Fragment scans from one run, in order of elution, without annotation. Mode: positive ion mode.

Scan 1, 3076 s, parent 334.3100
x=159.165 y=4 | x=213.232 y=6 | x=223.274 y=11 | x=231.256 y=8 | x=243.306 y=17 | x=277.239 y=19 | x=279.101 y=100 | x=283.198 y=11 | x=316.318 y=21 | x=317.321 y=7.

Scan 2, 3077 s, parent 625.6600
x=312.371 y=50 | x=313.369 y=100 | x=314.350 y=51 | x=418.173 y=5 | x=419.233 y=5 | x=512.386 y=4 | x=513.311 y=3 | x=568.305 y=6 | x=569.334 y=18 | x=608.606 y=4.

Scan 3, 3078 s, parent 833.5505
x=107.051 y=5 | x=163.113 y=11 | x=184.075 y=43 | x=205.161 y=4 | x=219.176 y=100 | x=306.113 y=5 | x=334.180 y=6 | x=552.349 y=11 | x=714.453 y=4 | x=770.518 y=71.

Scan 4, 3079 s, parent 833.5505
x=219.108 y=6 | x=552.448 y=12 | x=592.411 y=4 | x=648.367 y=5 | x=658.613 y=5 | x=704.544 y=10 | x=714.539 y=15 | x=742.512 y=4 | x=760.564 y=5 | x=770.602 y=100.

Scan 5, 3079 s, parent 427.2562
x=197.014 y=11 | x=210.993 y=9 | x=213.009 y=11 | x=229.004 y=28 | x=265.077 y=21 | x=279.093 y=13 | x=281.072 y=19 | x=295.088 y=8 | x=297.067 y=10 | x=427.256 y=100.

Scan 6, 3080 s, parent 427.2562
x=164.949 y=6 | x=178.990 y=65 | x=194.952 y=10 | x=247.062 y=92 | x=261.046 y=93 | x=263.056 y=10 | x=279.093 y=6 | x=329.131 y=100 | x=345.060 y=7 | x=347.130 y=7.

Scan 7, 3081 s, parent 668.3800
x=279.117 y=5 | x=280.120 y=6 | x=336.184 y=4 | x=454.131 y=5 | x=455.133 y=5 | x=510.194 y=17 | x=511.196 y=29 | x=567.260 y=10 | x=622.320 y=12 | x=623.324 y=100.

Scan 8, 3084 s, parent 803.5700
x=102.878 y=6 | x=184.076 y=11 | x=219.177 y=100 | x=220.180 y=56 | x=221.183 y=12 | x=415.840 y=6 | x=434.659 y=5 | x=496.213 y=6 | x=607.193 y=6 | x=621.296 y=8.

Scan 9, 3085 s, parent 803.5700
x=203.138 y=6 | x=204.113 y=4 | x=219.149 y=100 | x=220.140 y=73 | x=221.134 y=17 | x=674.367 y=5 | x=729.573 y=4 | x=730.465 y=11 | x=785.308 y=9 | x=786.546 y=52.

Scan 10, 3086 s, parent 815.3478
x=116.969 y=54 | x=125.001 y=2 | x=134.980 y=2 | x=152.990 y=1 | x=184.075 y=46 | x=185.079 y=4 | x=195.038 y=100 | x=219.177 y=5 | x=378.207 y=1 | x=770.521 y=1.

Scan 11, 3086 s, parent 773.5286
x=184.075 y=100 | x=185.079 y=11 | x=191.146 y=4 | x=219.176 y=14 | x=295.089 y=3 | x=325.326 y=7 | x=417.257 y=3 | x=458.845 y=3 | x=538.484 y=3 | x=773.527 y=36.

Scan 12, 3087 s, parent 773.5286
x=183.999 y=7 | x=191.137 y=12 | x=203.103 y=4 | x=219.126 y=100 | x=553.453 y=7 | x=554.418 y=10 | x=632.634 y=3 | x=700.415 y=11 | x=755.837 y=15 | x=756.559 y=32.

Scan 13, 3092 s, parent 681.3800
x=586.195 y=3 | x=616.304 y=2 | x=621.312 y=13 | x=622.347 y=100 | x=625.135 y=6 | x=635.690 y=2 | x=646.381 y=6 | x=663.542 y=6 | x=664.614 y=3 | x=672.917 y=4.

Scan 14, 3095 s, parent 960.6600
x=340.358 y=78 | x=621.413 y=100 | x=622.447 y=44 | x=623.556 y=16 | x=649.698 y=14 | x=661.667 y=26 | x=689.756 y=33 | x=857.294 y=14 | x=899.450 y=13 | x=943.836 y=33.

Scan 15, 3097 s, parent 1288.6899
x=667.429 y=27 | x=668.330 y=26 | x=669.427 y=4 | x=683.309 y=100 | x=684.342 y=84 | x=806.453 y=6 | x=961.590 y=5 | x=1119.217 y=5 | x=1202.139 y=4 | x=1230.226 y=7.

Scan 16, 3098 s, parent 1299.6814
x=678.738 y=83 | x=907.638 y=42 | x=1009.675 y=45 | x=1145.223 y=100 | x=1189.810 y=41 | x=1197.738 y=60 | x=1211.437 y=43 | x=1254.783 y=51 | x=1256.110 y=68 | x=1263.802 y=45.

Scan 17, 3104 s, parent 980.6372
x=335.350 y=17 | x=360.264 y=12 | x=619.701 y=18 | x=627.744 y=13 | x=643.395 y=100 | x=677.630 y=13 | x=879.382 y=15 | x=924.608 y=39 | x=961.212 y=12 | x=962.859 y=29.

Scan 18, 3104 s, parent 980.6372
x=493.326 y=11 | x=643.401 y=100 | x=727.689 y=10 | x=768.622 y=11 | x=826.972 y=13 | x=908.103 y=12 | x=920.972 y=10 | x=924.737 y=30 | x=949.780 y=10 | x=962.376 y=20.

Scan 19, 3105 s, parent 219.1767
x=89.085 y=18 | x=137.154 y=40 | x=140.945 y=100 | x=149.119 y=77 | x=155.200 y=11 | x=161.209 y=8 | x=173.949 y=10 | x=191.235 y=26 | x=201.229 y=19 | x=203.191 y=37.

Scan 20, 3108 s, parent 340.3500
x=199.192 y=3 | x=213.159 y=3 | x=227.203 y=4 | x=241.222 y=5 | x=269.283 y=4 | x=303.317 y=3 | x=304.325 y=53 | x=305.311 y=35 | x=322.329 y=100 | x=323.309 y=69.

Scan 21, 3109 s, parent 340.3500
x=97.130 y=2 | x=227.189 y=3 | x=241.213 y=4 | x=255.251 y=4 | x=269.248 y=4 | x=283.279 y=3 | x=304.332 y=56 | x=305.299 y=18 | x=322.333 y=100 | x=323.336 y=35.

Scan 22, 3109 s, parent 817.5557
x=161.098 y=7 | x=163.113 y=16 | x=184.075 y=7 | x=195.038 y=3 | x=217.161 y=58 | x=219.176 y=82 | x=235.172 y=100.

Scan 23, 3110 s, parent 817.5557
x=217.106 y=76 | x=219.133 y=48 | x=235.120 y=13 | x=576.287 y=14 | x=614.255 y=100 | x=632.278 y=19 | x=670.325 y=69 | x=688.439 y=17 | x=726.471 y=9 | x=782.624 y=14.

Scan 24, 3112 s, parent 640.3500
x=331.165 y=2 | x=387.299 y=3 | x=388.258 y=4 | x=402.255 y=1 | x=433.263 y=11 | x=434.167 y=12 | x=583.335 y=4 | x=584.293 y=14 | x=623.343 y=100 | x=624.079 y=3.

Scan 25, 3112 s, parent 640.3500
x=331.145 y=3 | x=387.267 y=6 | x=388.320 y=4 | x=401.329 y=3 | x=433.233 y=17 | x=434.225 y=17 | x=583.458 y=5 | x=584.359 y=13 | x=622.699 y=10 | x=623.438 y=100.

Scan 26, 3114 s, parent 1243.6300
x=378.210 y=4 | x=509.716 y=4 | x=565.182 y=5 | x=566.274 y=7 | x=567.346 y=6 | x=621.430 y=94 | x=622.453 y=100 | x=623.437 y=68 | x=624.143 y=14 | x=1225.600 y=9.

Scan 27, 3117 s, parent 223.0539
x=143.056 y=12 | x=156.995 y=6 | x=159.053 y=43 | x=177.130 y=7 | x=183.013 y=5 | x=193.020 y=2 | x=205.034 y=100 | x=206.099 y=7 | x=206.985 y=7 | x=209.038 y=6.

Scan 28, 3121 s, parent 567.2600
x=223.054 y=3 | x=273.218 y=2 | x=377.096 y=5 | x=378.098 y=11 | x=379.101 y=10 | x=453.108 y=4 | x=454.111 y=2 | x=509.169 y=2 | x=511.198 y=7 | x=567.260 y=100.

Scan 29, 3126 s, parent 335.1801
x=214.150 y=5 | x=216.188 y=6 | x=223.057 y=22 | x=224.071 y=15 | x=243.198 y=8 | x=244.203 y=51 | x=278.216 y=13 | x=279.134 y=42 | x=280.139 y=100 | x=282.171 y=6.

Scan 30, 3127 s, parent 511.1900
x=223.054 y=19 | x=224.057 y=15 | x=225.059 y=6 | x=279.117 y=6 | x=280.120 y=8 | x=281.123 y=5 | x=453.127 y=3 | x=454.130 y=21 | x=455.133 y=27 | x=511.196 y=100.

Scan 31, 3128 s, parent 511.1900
x=223.065 y=9 | x=224.095 y=8 | x=279.169 y=4 | x=280.174 y=7 | x=298.170 y=1 | x=397.131 y=2 | x=398.151 y=4 | x=453.290 y=20 | x=454.208 y=100 | x=455.149 y=18.

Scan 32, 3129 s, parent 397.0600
x=143.087 y=3 | x=159.083 y=9 | x=175.018 y=6 | x=205.044 y=3 | x=223.055 y=76 | x=224.058 y=3 | x=239.050 y=4 | x=241.066 y=41 | x=303.022 y=2 | x=397.065 y=100.

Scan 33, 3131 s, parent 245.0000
x=82.079 y=7 | x=99.091 y=22 | x=133.083 y=6 | x=147.011 y=99 | x=151.055 y=52 | x=161.164 y=28 | x=163.117 y=100 | x=165.068 y=6 | x=180.984 y=9 | x=202.249 y=9.

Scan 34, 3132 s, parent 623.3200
x=147.118 y=3 | x=148.122 y=2 | x=245.000 y=3 | x=296.116 y=2 | x=377.094 y=2 | x=378.098 y=3 | x=433.159 y=14 | x=434.162 y=25 | x=435.164 y=11 | x=623.324 y=100.

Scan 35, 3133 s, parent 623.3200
x=377.164 y=9 | x=378.176 y=11 | x=433.224 y=65 | x=434.217 y=100 | x=435.207 y=23 | x=454.214 y=7 | x=510.276 y=19 | x=511.274 y=15 | x=566.359 y=30 | x=567.338 y=35.

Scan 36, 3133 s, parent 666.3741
x=215.145 y=3 | x=223.054 y=4 | x=271.209 y=7 | x=279.117 y=10 | x=335.180 y=11 | x=433.159 y=5 | x=453.127 y=6 | x=509.190 y=40 | x=565.254 y=16 | x=621.317 y=100.

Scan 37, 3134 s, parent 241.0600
x=128.063 y=21 | x=143.087 y=100 | x=147.022 y=78 | x=159.082 y=14 | x=161.098 y=32 | x=171.094 y=22 | x=187.017 y=5 | x=211.054 y=7 | x=213.070 y=43 | x=223.054 y=51.

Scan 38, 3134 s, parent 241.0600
x=143.080 y=17 | x=145.142 y=1 | x=147.083 y=13 | x=155.102 y=1 | x=159.175 y=11 | x=185.233 y=4 | x=211.186 y=2 | x=213.019 y=9 | x=223.006 y=100 | x=223.752 y=11.

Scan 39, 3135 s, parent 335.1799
x=205.013 y=6 | x=213.220 y=9 | x=215.088 y=9 | x=223.022 y=22 | x=243.131 y=37 | x=271.209 y=43 | x=277.081 y=9 | x=279.088 y=100 | x=281.173 y=6 | x=305.219 y=3.

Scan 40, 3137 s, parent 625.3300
x=379.133 y=14 | x=380.108 y=9 | x=434.209 y=42 | x=435.225 y=100 | x=436.193 y=92 | x=437.180 y=16 | x=456.202 y=8 | x=511.267 y=10 | x=512.272 y=15 | x=568.326 y=27.

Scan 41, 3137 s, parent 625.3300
x=379.149 y=17 | x=433.254 y=10 | x=434.242 y=42 | x=435.246 y=100 | x=436.235 y=89 | x=437.223 y=15 | x=511.286 y=10 | x=512.295 y=20 | x=567.264 y=8 | x=568.362 y=26.

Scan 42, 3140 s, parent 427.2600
x=178.996 y=59 | x=194.992 y=10 | x=247.075 y=92 | x=261.055 y=100 | x=263.034 y=10 | x=277.075 y=7 | x=279.087 y=6 | x=329.138 y=96 | x=345.177 y=7 | x=347.213 y=6.

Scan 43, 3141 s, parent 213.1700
x=157.103 y=1 | x=171.118 y=1 | x=213.166 y=100.

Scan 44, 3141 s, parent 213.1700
x=133.090 y=8 | x=139.061 y=35 | x=157.152 y=87 | x=159.121 y=31 | x=177.175 y=31 | x=178.076 y=19 | x=181.214 y=26 | x=185.227 y=12 | x=195.106 y=100 | x=196.063 y=21.

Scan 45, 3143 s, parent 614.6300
x=272.820 y=12 | x=357.118 y=18 | x=358.185 y=16 | x=393.920 y=18 | x=416.664 y=12 | x=558.314 y=100 | x=596.306 y=41 | x=597.448 y=69 | x=599.111 y=12 | x=605.949 y=40.

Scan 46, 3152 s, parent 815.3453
x=116.969 y=30 | x=134.980 y=1 | x=152.990 y=1 | x=184.075 y=19 | x=185.080 y=1 | x=195.038 y=100.

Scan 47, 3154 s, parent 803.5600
x=219.146 y=100 | x=220.130 y=94 | x=221.116 y=21 | x=561.150 y=7 | x=674.513 y=4 | x=729.823 y=8 | x=730.598 y=12 | x=784.657 y=6 | x=785.770 y=15 | x=786.641 y=50.

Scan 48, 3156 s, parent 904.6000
x=552.405 y=55 | x=553.478 y=28 | x=605.789 y=17 | x=621.419 y=15 | x=622.352 y=13 | x=644.361 y=15 | x=645.408 y=33 | x=757.466 y=28 | x=770.858 y=21 | x=771.683 y=100.

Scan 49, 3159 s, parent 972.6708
x=621.443 y=100 | x=623.427 y=11 | x=661.593 y=9 | x=665.539 y=9 | x=674.777 y=16 | x=835.972 y=9 | x=912.826 y=12 | x=936.897 y=10 | x=954.670 y=20 | x=955.742 y=26.

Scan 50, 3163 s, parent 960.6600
x=284.292 y=3 | x=340.390 y=100 | x=572.235 y=3 | x=621.374 y=67 | x=622.335 y=7 | x=663.678 y=2 | x=689.904 y=5 | x=887.692 y=2 | x=942.616 y=5 | x=943.924 y=6.

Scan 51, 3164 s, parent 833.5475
x=107.050 y=5 | x=115.077 y=2 | x=125.001 y=7 | x=131.072 y=2 | x=163.114 y=6 | x=184.075 y=100 | x=185.079 y=12 | x=219.176 y=17 | x=334.183 y=2 | x=663.860 y=2.

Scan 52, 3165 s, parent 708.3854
x=125.001 y=3 | x=184.075 y=100 | x=185.079 y=27 | x=186.080 y=10 | x=495.273 y=3 | x=509.190 y=9 | x=551.335 y=3 | x=565.253 y=3 | x=607.402 y=2 | x=621.316 y=21.

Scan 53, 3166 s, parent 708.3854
x=184.001 y=17 | x=185.093 y=4 | x=186.150 y=1 | x=621.341 y=100 | x=622.362 y=2 | x=648.410 y=1 | x=663.518 y=22 | x=667.349 y=1 | x=690.760 y=3 | x=691.662 y=2.

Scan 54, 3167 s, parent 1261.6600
x=599.524 y=7 | x=641.526 y=6 | x=859.870 y=11 | x=878.806 y=6 | x=951.276 y=100 | x=952.047 y=12 | x=1107.894 y=5 | x=1200.739 y=5 | x=1228.180 y=7 | x=1243.865 y=6.

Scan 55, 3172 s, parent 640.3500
x=387.277 y=2 | x=388.232 y=2 | x=433.238 y=8 | x=434.213 y=10 | x=583.316 y=3 | x=584.359 y=15 | x=622.557 y=11 | x=623.358 y=100 | x=624.353 y=1.

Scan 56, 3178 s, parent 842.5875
x=184.075 y=100 | x=198.840 y=12 | x=219.176 y=17 | x=320.190 y=12 | x=400.886 y=11 | x=406.205 y=26 | x=457.378 y=23 | x=532.555 y=12 | x=657.482 y=14 | x=735.123 y=12.

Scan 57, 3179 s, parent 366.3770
x=102.122 y=100 | x=198.174 y=21 | x=212.185 y=24 | x=226.228 y=20 | x=240.233 y=21 | x=247.296 y=30 | x=254.276 y=18 | x=282.315 y=20 | x=296.343 y=18 | x=310.313 y=18.

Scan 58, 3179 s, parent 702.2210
x=364.331 y=100 | x=371.129 y=20 | x=390.361 y=58 | x=445.214 y=24 | x=496.274 y=25 | x=561.667 y=15 | x=666.057 y=12 | x=667.346 y=14 | x=684.634 y=26 | x=685.530 y=19.

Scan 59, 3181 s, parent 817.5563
x=219.153 y=10 | x=538.425 y=1 | x=576.262 y=96 | x=576.891 y=3 | x=630.831 y=3 | x=632.305 y=100 | x=633.020 y=3 | x=687.642 y=4 | x=688.448 y=19 | x=744.422 y=3.

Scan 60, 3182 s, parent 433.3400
x=98.985 y=37 | x=147.118 y=29 | x=149.025 y=26 | x=210.952 y=10 | x=215.145 y=8 | x=223.054 y=10 | x=245.000 y=75 | x=279.117 y=14 | x=321.032 y=43 | x=377.095 y=100.

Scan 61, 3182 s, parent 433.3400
x=127.101 y=8 | x=141.073 y=8 | x=244.943 y=6 | x=275.112 y=8 | x=279.084 y=10 | x=289.056 y=7 | x=293.166 y=11 | x=307.205 y=8 | x=320.963 y=16 | x=377.116 y=100.

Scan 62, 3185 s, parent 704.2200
x=184.052 y=100 | x=185.074 y=10 | x=364.388 y=2 | x=391.353 y=1 | x=392.405 y=1 | x=447.234 y=2 | x=563.668 y=3 | x=669.365 y=2 | x=685.737 y=9 | x=686.766 y=12.

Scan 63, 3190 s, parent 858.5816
x=181.028 y=39 | x=184.075 y=12 | x=219.176 y=11 | x=369.186 y=100 | x=370.189 y=51 | x=689.307 y=14 | x=690.310 y=29 | x=745.368 y=17 | x=746.373 y=53 | x=802.436 y=31.

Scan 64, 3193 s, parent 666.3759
x=215.145 y=3 | x=223.054 y=3 | x=271.208 y=6 | x=279.117 y=9 | x=335.181 y=11 | x=433.158 y=5 | x=453.128 y=6 | x=509.190 y=39 | x=565.254 y=16 | x=621.317 y=100.

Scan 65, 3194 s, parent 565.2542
x=215.113 y=4 | x=241.162 y=4 | x=271.196 y=10 | x=279.120 y=6 | x=281.294 y=2 | x=309.371 y=3 | x=335.169 y=17 | x=453.144 y=6 | x=509.207 y=100 | x=547.629 y=2.

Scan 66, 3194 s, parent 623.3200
x=147.119 y=4 | x=148.122 y=2 | x=245.000 y=3 | x=295.113 y=2 | x=377.095 y=2 | x=378.099 y=3 | x=433.159 y=15 | x=434.162 y=27 | x=435.165 y=11 | x=623.324 y=100.

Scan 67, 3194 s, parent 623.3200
x=361.127 y=10 | x=377.150 y=12 | x=417.215 y=58 | x=433.217 y=64 | x=434.211 y=100 | x=435.171 y=26 | x=510.292 y=29 | x=511.276 y=20 | x=566.340 y=37 | x=567.339 y=61.

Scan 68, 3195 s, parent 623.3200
x=377.173 y=11 | x=378.239 y=10 | x=417.262 y=60 | x=433.246 y=68 | x=434.242 y=100 | x=435.212 y=25 | x=510.321 y=22 | x=511.292 y=18 | x=566.380 y=39 | x=567.353 y=52.

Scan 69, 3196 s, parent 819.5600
x=219.139 y=9 | x=576.461 y=20 | x=577.353 y=73 | x=578.308 y=85 | x=602.355 y=8 | x=632.568 y=15 | x=633.428 y=70 | x=634.356 y=100 | x=689.485 y=18 | x=690.430 y=24.

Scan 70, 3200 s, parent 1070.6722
x=531.470 y=25 | x=597.600 y=19 | x=649.076 y=19 | x=691.581 y=24 | x=819.114 y=22 | x=941.927 y=30 | x=964.596 y=25 | x=1014.822 y=100 | x=1036.522 y=31 | x=1054.150 y=19.

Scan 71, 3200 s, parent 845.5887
x=163.113 y=12 | x=171.892 y=3 | x=179.108 y=29 | x=184.075 y=7 | x=203.145 y=4 | x=219.176 y=100 | x=220.180 y=9 | x=409.090 y=3 | x=626.376 y=5 | x=818.353 y=3.

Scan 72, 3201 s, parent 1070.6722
x=444.952 y=24 | x=493.990 y=31 | x=719.542 y=25 | x=725.967 y=27 | x=791.729 y=33 | x=958.710 y=25 | x=1012.881 y=40 | x=1014.758 y=100 | x=1025.721 y=27 | x=1027.983 y=39.

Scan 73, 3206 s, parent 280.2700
x=95.087 y=11 | x=109.102 y=11 | x=114.093 y=7 | x=123.118 y=9 | x=128.108 y=7 | x=149.134 y=7 | x=165.165 y=8 | x=245.229 y=49 | x=263.240 y=72 | x=280.266 y=100.

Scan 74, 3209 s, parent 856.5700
x=636.789 y=17 | x=671.638 y=19 | x=769.574 y=15 | x=797.706 y=40 | x=798.629 y=100 | x=800.568 y=58 | x=801.603 y=73 | x=829.290 y=18 | x=838.827 y=21 | x=839.683 y=42.

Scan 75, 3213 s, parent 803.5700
x=203.126 y=6 | x=204.212 y=6 | x=219.176 y=100 | x=220.179 y=77 | x=221.172 y=19 | x=729.616 y=5 | x=730.583 y=13 | x=785.037 y=6 | x=786.016 y=21 | x=786.680 y=26.

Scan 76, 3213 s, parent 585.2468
x=211.146 y=20 | x=339.961 y=15 | x=529.451 y=1 | x=566.676 y=4 | x=568.175 y=100.

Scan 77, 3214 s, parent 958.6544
x=338.406 y=23 | x=583.505 y=12 | x=621.375 y=100 | x=652.607 y=13 | x=661.684 y=17 | x=674.412 y=13 | x=688.001 y=14 | x=902.622 y=14 | x=940.689 y=24 | x=941.755 y=80.

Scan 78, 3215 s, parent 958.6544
x=621.386 y=86 | x=635.886 y=28 | x=734.520 y=18 | x=752.547 y=64 | x=758.516 y=22 | x=841.749 y=17 | x=861.797 y=19 | x=895.840 y=21 | x=902.989 y=39 | x=941.646 y=100.

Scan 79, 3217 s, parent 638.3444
x=166.025 y=5 | x=277.964 y=5 | x=393.089 y=11 | x=394.097 y=6 | x=509.179 y=10 | x=525.185 y=9 | x=526.189 y=28 | x=565.234 y=5 | x=581.249 y=11 | x=582.252 y=100.

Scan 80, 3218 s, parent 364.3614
x=100.122 y=100 | x=265.291 y=4 | x=266.322 y=4 | x=268.311 y=2 | x=280.347 y=3 | x=294.356 y=2 | x=308.361 y=2 | x=329.354 y=8 | x=346.286 y=5 | x=347.405 y=25.

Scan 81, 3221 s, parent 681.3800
x=423.421 y=6 | x=621.368 y=8 | x=622.494 y=100 | x=625.495 y=5 | x=628.279 y=8 | x=636.514 y=9 | x=639.431 y=21 | x=646.396 y=10 | x=663.485 y=13 | x=664.745 y=7.

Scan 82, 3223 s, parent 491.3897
x=403.014 y=6 | x=419.488 y=7 | x=435.349 y=5 | x=436.304 y=8 | x=437.522 y=5 | x=445.684 y=10 | x=446.468 y=5 | x=455.351 y=14 | x=473.497 y=100 | x=474.411 y=19.

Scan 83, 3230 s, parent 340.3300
x=111.121 y=11 | x=249.296 y=14 | x=250.254 y=13 | x=265.298 y=11 | x=266.326 y=10 | x=267.292 y=94 | x=268.298 y=90 | x=284.335 y=22 | x=285.322 y=100 | x=286.290 y=49.

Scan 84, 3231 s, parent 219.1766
x=109.046 y=10 | x=121.060 y=25 | x=137.146 y=8 | x=141.017 y=100 | x=145.159 y=10 | x=149.084 y=16 | x=176.048 y=7 | x=201.113 y=29 | x=202.054 y=7 | x=203.176 y=32.

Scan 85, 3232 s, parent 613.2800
x=95.086 y=3 | x=311.296 y=3 | x=389.127 y=4 | x=443.188 y=3 | x=444.185 y=27 | x=445.188 y=25 | x=499.245 y=8 | x=500.248 y=52 | x=501.251 y=100 | x=557.309 y=7.

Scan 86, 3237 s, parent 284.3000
x=97.130 y=4 | x=102.108 y=4 | x=151.190 y=4 | x=158.154 y=6 | x=165.213 y=9 | x=214.169 y=9 | x=228.224 y=8 | x=256.320 y=9 | x=266.297 y=18 | x=267.292 y=100.

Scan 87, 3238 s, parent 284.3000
x=116.139 y=5 | x=125.119 y=7 | x=137.132 y=5 | x=157.195 y=5 | x=158.149 y=10 | x=167.023 y=5 | x=223.060 y=5 | x=249.236 y=64 | x=266.313 y=11 | x=267.337 y=100.

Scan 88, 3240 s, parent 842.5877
x=624.609 y=70 | x=757.770 y=26 | x=784.545 y=31 | x=786.487 y=25 | x=787.488 y=100 | x=807.346 y=38 | x=807.999 y=30 | x=823.898 y=55 | x=824.838 y=76 | x=825.787 y=53.

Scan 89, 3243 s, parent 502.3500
x=156.140 y=1 | x=278.097 y=1 | x=334.160 y=20 | x=390.224 y=100 | x=446.287 y=18 | x=502.350 y=1.

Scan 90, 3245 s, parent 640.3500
x=387.303 y=7 | x=433.261 y=12 | x=434.230 y=10 | x=535.586 y=4 | x=577.633 y=4 | x=583.292 y=19 | x=584.375 y=51 | x=621.754 y=5 | x=622.656 y=17 | x=623.443 y=100.

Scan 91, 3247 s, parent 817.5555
x=163.113 y=51 | x=184.075 y=23 | x=195.036 y=7 | x=219.177 y=100 | x=233.013 y=6 | x=364.191 y=5 | x=509.177 y=13 | x=576.284 y=7 | x=761.441 y=6 | x=809.739 y=6.

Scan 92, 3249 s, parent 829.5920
x=203.212 y=6 | x=219.147 y=100 | x=611.520 y=5 | x=769.672 y=3 | x=770.643 y=6 | x=773.655 y=13 | x=784.685 y=4 | x=801.653 y=4 | x=811.460 y=10 | x=812.820 y=7.

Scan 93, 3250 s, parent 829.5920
x=203.221 y=5 | x=219.171 y=100 | x=573.518 y=8 | x=611.518 y=11 | x=769.603 y=6 | x=770.576 y=7 | x=773.510 y=11 | x=811.067 y=6 | x=811.802 y=13 | x=812.664 y=5.

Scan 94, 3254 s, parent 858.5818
x=194.944 y=27 | x=632.669 y=19 | x=744.829 y=20 | x=799.807 y=47 | x=800.730 y=100 | x=801.558 y=29 | x=802.613 y=54 | x=823.772 y=45 | x=840.299 y=20 | x=841.658 y=43.

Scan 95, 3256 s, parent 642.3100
x=267.200 y=15 | x=268.264 y=27 | x=297.348 y=7 | x=340.011 y=15 | x=341.076 y=7 | x=355.347 y=3 | x=607.457 y=3 | x=623.540 y=9 | x=624.595 y=27 | x=625.415 y=100.

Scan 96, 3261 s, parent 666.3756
x=215.145 y=3 | x=223.054 y=3 | x=271.208 y=7 | x=279.117 y=9 | x=335.180 y=10 | x=433.158 y=5 | x=453.128 y=7 | x=509.191 y=39 | x=565.254 y=16 | x=621.317 y=100.

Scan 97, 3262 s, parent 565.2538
x=271.265 y=10 | x=279.094 y=4 | x=281.264 y=10 | x=299.341 y=4 | x=309.310 y=11 | x=327.332 y=5 | x=335.155 y=16 | x=453.085 y=6 | x=509.205 y=100 | x=547.564 y=6.

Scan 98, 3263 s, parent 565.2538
x=215.190 y=4 | x=271.175 y=7 | x=279.094 y=7 | x=281.253 y=11 | x=299.315 y=4 | x=309.323 y=11 | x=335.125 y=17 | x=453.143 y=8 | x=509.203 y=100 | x=547.529 y=5.

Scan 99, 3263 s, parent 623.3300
x=147.118 y=4 | x=148.121 y=2 | x=245.000 y=2 | x=295.111 y=2 | x=377.097 y=2 | x=378.098 y=3 | x=433.159 y=15 | x=434.162 y=26 | x=435.164 y=10 | x=623.323 y=100.

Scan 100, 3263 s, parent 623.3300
x=336.212 y=5 | x=361.097 y=14 | x=417.247 y=100 | x=433.226 y=17 | x=434.204 y=22 | x=435.254 y=6 | x=510.279 y=12 | x=511.279 y=17 | x=566.334 y=18 | x=567.327 y=50.

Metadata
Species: Mus musculus
Acquired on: LTQ Orbitrap Velos
Preparation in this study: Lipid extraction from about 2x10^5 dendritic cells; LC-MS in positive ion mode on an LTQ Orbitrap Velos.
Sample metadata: treatment: untreated; material: dendritic cells; time: 0 h; method: lipidomics, positive mode, LTQ Orbitrap Velos
Project: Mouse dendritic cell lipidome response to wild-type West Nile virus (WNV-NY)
